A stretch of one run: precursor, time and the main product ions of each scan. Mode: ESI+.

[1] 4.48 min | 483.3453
340.3492 (5), 344.3523 (8), 360.3240 (100), 367.3391 (6), 385.2758 (26), 385.3443 (8), 420.3378 (10), 443.3508 (8)

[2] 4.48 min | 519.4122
182.1579 (8), 344.3608 (10), 360.3245 (100), 361.3274 (14), 385.2725 (30), 385.3532 (10), 420.3388 (12), 443.3614 (8), 459.2847 (7), 461.3589 (13)

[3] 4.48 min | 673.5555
184.0728 (41), 340.3470 (12), 360.3238 (100), 361.3274 (30), 385.2754 (18), 461.3788 (18), 483.3460 (18), 519.3215 (20), 519.4239 (12), 519.4968 (16)

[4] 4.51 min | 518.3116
180.9794 (15), 309.2011 (15), 344.3497 (100), 351.2473 (15), 360.3232 (75), 394.3148 (14), 396.3982 (34), 435.3466 (53), 435.3646 (18), 518.3112 (63)

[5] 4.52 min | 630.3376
195.0354 (64), 232.9825 (15), 250.9942 (12), 269.0034 (9), 293.0034 (13), 311.0149 (16), 360.3235 (7), 518.3149 (5), 570.3168 (100), 630.3372 (52)

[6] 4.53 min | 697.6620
269.0027 (7), 311.0144 (7), 360.3235 (100), 570.3160 (43), 630.3381 (21), 697.6591 (6)

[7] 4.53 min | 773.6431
184.0729 (6), 360.3244 (42), 376.2880 (7), 394.3000 (6), 436.3098 (100), 570.3190 (9), 630.3376 (4), 773.6433 (61)

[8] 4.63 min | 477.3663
59.0628 (29), 195.0342 (5), 376.2887 (12), 394.2989 (35), 436.3102 (100), 477.3691 (55)

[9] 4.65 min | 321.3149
149.0219 (5), 178.0982 (3), 195.0410 (5), 219.2107 (3), 220.1111 (3), 220.1469 (3), 238.1588 (8), 238.9978 (16), 303.3097 (6), 321.3154 (100)

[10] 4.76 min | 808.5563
184.0726 (51), 399.2538 (28), 509.1863 (30), 540.2701 (18), 565.2502 (18), 614.1801 (21), 621.3110 (100), 649.5168 (13), 667.5273 (20), 790.5572 (84)

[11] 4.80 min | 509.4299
59.0636 (12), 203.1056 (14), 269.0032 (8), 427.0126 (14), 427.3563 (67), 445.0224 (35), 445.3694 (39), 448.9929 (40), 487.3785 (100), 509.4314 (26)

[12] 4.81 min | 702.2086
299.0616 (18), 355.0693 (71), 359.0285 (30), 371.1005 (74), 429.0896 (50), 445.1216 (45), 448.9942 (37), 487.3806 (23), 509.3005 (43), 702.2138 (100)

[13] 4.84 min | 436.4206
149.0228 (4), 165.0908 (23), 203.1066 (5), 232.9885 (5), 269.0066 (4), 401.3795 (5), 409.3653 (6), 419.3856 (37), 427.3581 (100), 436.4141 (45)

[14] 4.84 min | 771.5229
184.0739 (16), 337.2758 (16), 339.2945 (11), 419.3882 (94), 427.3566 (92), 436.3308 (18), 436.4172 (100), 437.3980 (12), 753.5473 (10), 771.5302 (68)

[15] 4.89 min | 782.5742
184.0725 (18), 625.5362 (1), 627.5300 (1), 641.5181 (1), 722.5595 (1), 750.5502 (5), 764.5314 (2), 768.5585 (14), 780.0977 (1), 782.5685 (100)

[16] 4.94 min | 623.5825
59.0625 (16), 210.1847 (20), 227.2096 (8), 286.2480 (29), 371.0534 (7), 415.3586 (17), 445.0198 (11), 530.4833 (7), 547.5185 (78), 623.5824 (100)

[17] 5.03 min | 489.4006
237.0832 (5), 289.2883 (6), 307.3002 (11), 417.3731 (9), 427.3571 (8), 445.3683 (100), 489.4070 (19)

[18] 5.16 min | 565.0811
195.0357 (39), 310.9975 (5), 329.0072 (15), 371.0539 (100), 565.0793 (5)

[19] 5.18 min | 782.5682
184.0728 (41), 608.4664 (8), 702.5078 (5), 728.5208 (22), 778.5385 (100), 782.5691 (71)

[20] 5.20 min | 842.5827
184.0723 (17), 623.5045 (26), 637.4821 (4), 761.4713 (7), 808.5153 (13), 808.5889 (2), 820.5452 (37), 824.5792 (5), 842.5901 (100)

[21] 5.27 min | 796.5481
184.0731 (48), 701.5610 (100), 796.5512 (64)

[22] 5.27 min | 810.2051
184.0726 (12), 616.1749 (43), 624.5040 (9), 625.5167 (7), 701.5617 (44), 796.5488 (100), 810.2084 (49)

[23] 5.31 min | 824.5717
184.0728 (13), 575.5042 (20), 619.4740 (2), 624.5048 (1), 651.5369 (1), 723.5472 (2), 760.5182 (12), 760.5790 (12), 806.5677 (6), 824.5807 (100)

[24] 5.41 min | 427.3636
59.0662 (6), 111.1180 (8), 139.0744 (21), 146.8759 (5), 148.8863 (5), 165.0878 (5), 185.1179 (19), 203.1306 (6), 427.3594 (100)

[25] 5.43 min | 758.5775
184.0717 (28), 429.3707 (4), 469.3640 (65), 599.5007 (6), 617.5106 (8), 711.4958 (6), 711.5505 (3), 758.5664 (100)

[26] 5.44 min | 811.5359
184.0734 (56), 617.1790 (5), 626.5213 (11), 804.5551 (100), 811.5319 (31)

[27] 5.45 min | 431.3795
163.1102 (3), 165.0896 (12), 166.0933 (10), 167.0701 (3), 167.0957 (4), 195.0349 (13), 206.1252 (2), 237.0820 (18), 403.3485 (2), 431.3789 (100)

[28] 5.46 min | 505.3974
59.0633 (34), 195.0354 (5), 237.0820 (7), 413.3714 (8), 431.3783 (100), 433.3731 (13), 489.4050 (28), 505.4032 (16)

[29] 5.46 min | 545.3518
209.0768 (10), 237.0885 (10), 431.3775 (100), 431.4068 (9), 433.3778 (17), 489.4058 (50), 505.4026 (28), 505.4487 (9), 527.3354 (13), 545.3517 (76)

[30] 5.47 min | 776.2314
184.0726 (24), 355.0698 (4), 371.1025 (5), 704.5244 (35), 742.5399 (100), 776.2375 (10)

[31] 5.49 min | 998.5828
184.0726 (15), 637.5184 (83), 645.4878 (11), 786.5124 (13), 804.5533 (98), 822.5419 (100), 998.5831 (30)

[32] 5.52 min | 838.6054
184.0732 (14), 643.4685 (6), 767.4633 (5), 780.5552 (100), 826.5380 (26), 838.6091 (21)

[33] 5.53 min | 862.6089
184.0729 (16), 780.5550 (10), 804.5551 (100), 854.5690 (28), 862.6073 (24)

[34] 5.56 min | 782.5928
184.0734 (100), 185.0763 (15), 186.0779 (5), 754.5402 (65), 780.0887 (4)

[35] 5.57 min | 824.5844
184.0731 (21), 601.5218 (37), 625.5150 (7), 639.5319 (17), 649.5182 (10), 731.5444 (5), 732.5444 (43), 766.5410 (23), 782.5604 (83), 790.5370 (100)

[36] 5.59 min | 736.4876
184.0732 (21), 595.4717 (24), 719.5712 (100), 736.4908 (32)

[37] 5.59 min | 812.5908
184.0732 (22), 595.4737 (15), 627.5313 (6), 719.5712 (18), 736.4934 (13), 754.5382 (100)

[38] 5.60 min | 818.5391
184.0730 (15), 385.2751 (5), 627.5346 (7), 671.5098 (4), 719.5664 (4), 754.5386 (100), 759.4387 (5), 812.5547 (55), 818.5282 (60)

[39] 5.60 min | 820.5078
184.0735 (11), 385.2740 (11), 621.4860 (29), 754.5390 (62), 759.4399 (12), 760.5764 (6), 762.5082 (21), 812.5183 (5), 812.5687 (24), 818.5272 (100)

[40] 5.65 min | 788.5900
184.0731 (16), 621.4874 (12), 647.5039 (24), 730.5400 (100), 762.5078 (12), 788.5912 (20)

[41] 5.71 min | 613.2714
165.0915 (8), 173.1385 (7), 177.0906 (41), 179.1087 (9), 191.1478 (13), 219.1359 (7), 239.2325 (10), 429.3747 (92), 489.3902 (100), 613.2799 (80)

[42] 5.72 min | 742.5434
184.0737 (45), 730.5402 (100), 742.5405 (41)

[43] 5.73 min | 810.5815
184.0735 (100), 616.1744 (4), 625.5198 (5), 756.5546 (88), 810.5891 (84)

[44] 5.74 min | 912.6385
184.0730 (5), 651.5361 (100), 652.5393 (51), 695.5065 (6), 836.5449 (44), 854.5719 (37)

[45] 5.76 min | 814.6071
184.0737 (17), 673.5117 (5), 756.5562 (100), 758.5618 (8), 778.5394 (18), 814.6052 (23)

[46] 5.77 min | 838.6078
184.0740 (12), 651.5356 (12), 652.5399 (22), 653.5421 (100), 780.5558 (47), 830.5721 (7)

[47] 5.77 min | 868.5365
184.0734 (7), 651.5349 (12), 652.5391 (19), 653.5415 (100), 780.5533 (32), 838.5501 (29), 868.5260 (26)

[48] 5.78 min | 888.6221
184.0737 (11), 830.5700 (100), 888.6233 (16)

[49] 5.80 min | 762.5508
184.0738 (38), 577.5169 (20), 621.4891 (33), 703.5767 (7), 704.5780 (17), 718.5390 (100)

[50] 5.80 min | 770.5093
184.0732 (21), 385.2740 (27), 386.2460 (14), 577.5193 (23), 621.4880 (53), 629.4957 (9), 704.5801 (21), 718.5397 (69), 762.5150 (63), 770.5192 (100)

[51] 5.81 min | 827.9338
184.0731 (23), 385.2733 (34), 386.2446 (19), 577.5224 (14), 621.4902 (31), 629.4946 (11), 704.5787 (12), 718.5417 (39), 762.5173 (28), 770.5241 (100)

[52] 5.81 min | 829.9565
184.0736 (35), 385.2741 (30), 386.2451 (14), 621.4922 (30), 646.4875 (21), 718.5444 (35), 762.5084 (18), 769.5552 (15), 770.5149 (100), 827.6048 (53)

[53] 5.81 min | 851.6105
184.0740 (14), 621.4952 (10), 646.4921 (16), 652.5347 (13), 718.5394 (13), 770.5059 (38), 793.5568 (31), 827.6032 (17), 829.5538 (100), 830.5687 (19)

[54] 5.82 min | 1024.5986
184.0732 (16), 603.5353 (25), 830.5710 (59), 880.5875 (100), 1024.6013 (17)

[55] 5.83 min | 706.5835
184.0742 (34), 185.0768 (13), 186.0785 (11), 187.0811 (2), 706.5851 (100)

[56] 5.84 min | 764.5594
184.0741 (20), 577.5187 (61), 623.5034 (20), 666.4832 (4), 706.5864 (10), 725.5610 (10), 744.5545 (100), 764.5604 (22)

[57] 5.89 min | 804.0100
184.0735 (100), 502.3306 (14), 520.3392 (7), 745.5590 (26), 782.5717 (59), 783.5769 (11), 801.5695 (6)

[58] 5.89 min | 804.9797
146.9821 (12), 184.0734 (100), 502.3292 (15), 599.5015 (25), 621.4865 (82), 745.4775 (88), 745.5555 (33), 746.5611 (14), 782.5740 (63), 783.5754 (10)

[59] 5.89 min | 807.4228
184.0739 (100), 185.0764 (27), 804.5534 (8), 805.0192 (12)

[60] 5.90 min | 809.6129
184.0746 (100), 185.0775 (28), 186.0787 (12), 807.5744 (44)

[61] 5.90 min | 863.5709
184.0742 (23), 809.5800 (21), 856.5871 (100)

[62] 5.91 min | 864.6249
184.0739 (16), 806.5706 (100), 856.5866 (22), 864.6229 (15)

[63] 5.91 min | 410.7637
86.0972 (5), 133.0344 (5), 162.9469 (5), 163.0174 (10), 181.0254 (7), 184.0717 (4), 217.0215 (12), 319.1932 (100), 337.2105 (26)

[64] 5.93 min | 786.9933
184.0740 (100), 185.0770 (41), 186.0781 (38), 187.0812 (8)

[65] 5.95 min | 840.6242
184.0741 (16), 655.5570 (5), 782.5677 (100), 832.5856 (5), 840.6182 (22)

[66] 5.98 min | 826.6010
184.0737 (27), 599.5039 (8), 627.5344 (38), 768.5556 (95), 818.5709 (100), 826.5914 (76)

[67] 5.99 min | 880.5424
184.0740 (60), 502.3294 (5), 599.5019 (12), 627.5361 (34), 768.5549 (100), 818.5677 (26), 820.5228 (7), 826.4775 (5), 826.5840 (87)

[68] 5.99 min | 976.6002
184.0738 (13), 782.5712 (100), 880.5815 (40), 976.6015 (29)

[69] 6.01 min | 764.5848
337.2747 (15), 623.5027 (100), 706.5389 (7)

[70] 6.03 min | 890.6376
184.0730 (12), 630.5519 (6), 814.5731 (15), 832.5862 (100), 860.5419 (12), 890.6385 (21)

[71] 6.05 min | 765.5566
337.2749 (5), 623.5045 (10), 624.5065 (100), 732.5542 (10)

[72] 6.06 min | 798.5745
184.0737 (35), 599.5036 (5), 740.5230 (5), 770.5714 (100), 798.5743 (22)

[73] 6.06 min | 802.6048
184.0728 (12), 599.5024 (23), 647.5065 (7), 740.5261 (15), 744.5534 (4), 770.5678 (100), 798.5753 (65), 802.5933 (12)

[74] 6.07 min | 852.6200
184.0741 (22), 599.5098 (16), 647.5046 (19), 653.5508 (29), 740.5270 (22), 744.5585 (22), 770.5704 (100), 794.5717 (33), 798.5767 (54), 802.5596 (69)

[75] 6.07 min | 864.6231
184.0734 (12), 806.5696 (100), 864.6237 (13)

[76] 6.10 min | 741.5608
184.0735 (5), 599.5036 (10), 600.5075 (100), 705.5914 (18)

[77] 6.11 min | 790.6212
184.0739 (11), 649.5195 (100), 732.5544 (8), 776.5602 (7)

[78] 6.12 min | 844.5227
184.0742 (12), 649.5204 (100), 732.5504 (6), 785.4501 (5), 790.5547 (74), 844.5259 (35)

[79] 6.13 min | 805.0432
184.0735 (23), 621.4875 (13), 717.5897 (100), 745.4805 (12), 782.5849 (5)

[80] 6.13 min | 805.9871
184.0732 (84), 621.4875 (34), 622.4863 (18), 717.5865 (100), 745.4793 (25), 746.4802 (17), 782.5729 (9), 783.5759 (5), 803.5795 (6)

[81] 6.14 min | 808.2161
184.0742 (100), 185.0768 (11), 806.5729 (10)

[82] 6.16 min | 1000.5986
645.4859 (14), 769.4813 (9), 769.5055 (4), 806.5670 (13), 809.5836 (16), 810.5897 (100), 828.5556 (79)

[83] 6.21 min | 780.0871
184.0733 (100), 185.0764 (19), 758.5724 (7), 759.5720 (68)

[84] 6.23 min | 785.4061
184.0736 (100), 185.0765 (27), 186.0776 (17), 782.5689 (17), 783.0970 (4)

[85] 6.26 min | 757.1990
184.0719 (100), 755.5360 (9)

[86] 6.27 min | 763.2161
184.0726 (100), 185.0756 (42), 186.0782 (52), 187.0829 (14), 188.0822 (4), 755.5923 (4), 756.5547 (17), 757.5543 (11), 758.5715 (52)

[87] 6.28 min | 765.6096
623.5034 (12), 624.5057 (100)

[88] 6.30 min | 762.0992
184.0728 (100), 185.0757 (36), 186.0769 (21), 759.5744 (9), 760.5754 (89)

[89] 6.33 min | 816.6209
184.0729 (35), 758.5695 (100), 808.5806 (16), 816.6141 (19)

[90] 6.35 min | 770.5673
184.0723 (25), 359.2578 (10), 364.2612 (6), 579.5337 (21), 580.5316 (3), 581.5377 (13), 601.5128 (3), 698.5103 (7), 722.5117 (33), 770.5645 (100)

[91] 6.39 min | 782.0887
184.0736 (80), 313.2748 (10), 599.5017 (100), 600.5026 (10), 601.5082 (13), 602.5154 (80), 740.5223 (16), 743.5334 (54), 743.6024 (16)

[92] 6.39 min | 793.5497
184.0739 (100), 185.0767 (16), 186.0781 (11), 550.3305 (9), 605.5527 (5), 649.5187 (26), 651.5257 (4), 652.5311 (18), 790.5753 (36)

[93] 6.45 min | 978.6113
184.0725 (14), 784.5840 (100), 790.5739 (46), 848.6213 (6), 978.6116 (25)

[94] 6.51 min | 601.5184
195.0349 (17), 237.0820 (5), 252.2655 (3), 264.2682 (18), 265.2575 (3), 282.2775 (2), 530.5309 (6), 548.5382 (41), 601.5173 (100)

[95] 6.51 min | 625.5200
195.0325 (5), 264.2685 (8), 548.5377 (18), 601.5172 (100), 625.5197 (18)

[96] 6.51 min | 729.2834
184.0726 (33), 548.5408 (5), 577.5110 (6), 601.5186 (22), 625.5203 (7), 718.5677 (100)

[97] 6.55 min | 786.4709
184.0730 (100), 185.0761 (22), 186.0771 (6), 626.5220 (7), 767.5776 (55), 784.1041 (4), 786.4667 (8)

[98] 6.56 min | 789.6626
184.0723 (21), 730.4862 (5), 731.6026 (24), 785.5888 (8), 786.4778 (9), 786.5906 (100)

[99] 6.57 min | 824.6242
184.0723 (27), 731.6036 (8), 766.5739 (100), 786.5889 (8), 789.5552 (13)

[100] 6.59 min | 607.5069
135.1176 (1), 159.1160 (1), 267.2080 (1), 279.2671 (13), 385.2714 (11), 508.2783 (14), 526.2938 (5), 589.4957 (1), 605.5946 (1), 607.5076 (100)

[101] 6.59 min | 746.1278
184.0720 (15), 185.0768 (5), 279.2670 (11), 311.2578 (29), 364.2596 (14), 508.2766 (8), 533.4898 (7), 607.5073 (100), 674.5112 (43)

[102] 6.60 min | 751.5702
364.2607 (10), 365.2637 (13), 366.2671 (12), 385.2738 (10), 386.2769 (29), 387.2800 (32), 388.2831 (18), 607.5057 (15), 609.5206 (12), 610.5266 (100)

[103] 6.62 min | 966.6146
184.0725 (13), 772.5836 (37), 796.5832 (100), 966.6147 (8)

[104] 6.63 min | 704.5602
184.0709 (46), 264.2679 (3), 308.2933 (2), 530.5248 (11), 548.5392 (26), 563.4970 (3), 671.5450 (4), 689.5566 (17), 704.5573 (100)

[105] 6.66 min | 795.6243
184.0714 (100), 185.0745 (17), 292.2986 (7), 385.2725 (62), 390.2755 (24), 633.5222 (10), 774.5455 (21), 793.0898 (5)

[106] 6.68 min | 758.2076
184.0723 (42), 327.2889 (10), 613.5196 (100), 754.5386 (59)

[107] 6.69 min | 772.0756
184.0724 (20), 613.5195 (15), 754.5383 (11), 757.6265 (9), 758.5673 (100), 760.5909 (6)

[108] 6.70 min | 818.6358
184.0727 (20), 760.5842 (100), 804.5893 (11)

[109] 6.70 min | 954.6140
184.0723 (12), 760.5848 (100), 818.6094 (11), 954.6132 (19)

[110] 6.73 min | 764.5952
184.0723 (11), 185.0756 (4), 186.0770 (5), 266.2834 (4), 364.2612 (9), 385.2723 (4), 386.2761 (7), 387.2878 (33), 623.5125 (7), 764.5895 (100)

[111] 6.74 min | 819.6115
184.0726 (28), 760.5842 (9), 761.5875 (100), 810.5989 (33), 819.6148 (46)

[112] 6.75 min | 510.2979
145.0986 (1), 165.0565 (2), 219.1400 (2), 289.2893 (3), 307.3010 (16), 417.3698 (2), 427.3579 (9), 445.3597 (25), 467.2545 (2), 510.2953 (100)

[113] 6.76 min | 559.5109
135.1131 (5), 163.1429 (4), 307.2979 (6), 445.3684 (13), 510.2960 (100), 559.5062 (35)

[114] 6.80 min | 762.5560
184.0742 (74), 185.0770 (19), 186.0784 (7), 378.2784 (46), 385.2750 (100), 508.2820 (6), 621.5248 (23), 748.5839 (48), 760.1622 (6)

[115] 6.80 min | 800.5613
184.0740 (100), 385.2742 (4), 786.6014 (60)

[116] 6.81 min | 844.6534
184.0734 (25), 786.5997 (67), 836.6107 (100), 844.6503 (13)

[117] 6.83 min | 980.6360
184.0728 (13), 786.5998 (100), 834.5992 (14), 836.6168 (10), 856.5764 (5), 980.6293 (17)

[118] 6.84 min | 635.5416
252.2705 (14), 256.2611 (5), 264.2687 (99), 282.2757 (14), 520.5084 (100), 635.5394 (39)

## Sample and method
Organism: Rattus norvegicus
Preparation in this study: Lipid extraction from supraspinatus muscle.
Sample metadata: material: supraspinatus muscle; health: rotator cuff tear; time: 0 days after surgery; setting: right shoulder
Title: Metabolomics Workbench ST000666 - GNPS - Rat Rotator Cuff Lipidomics
Tags: Metabolomics Workbench, ST000666, MS analysis
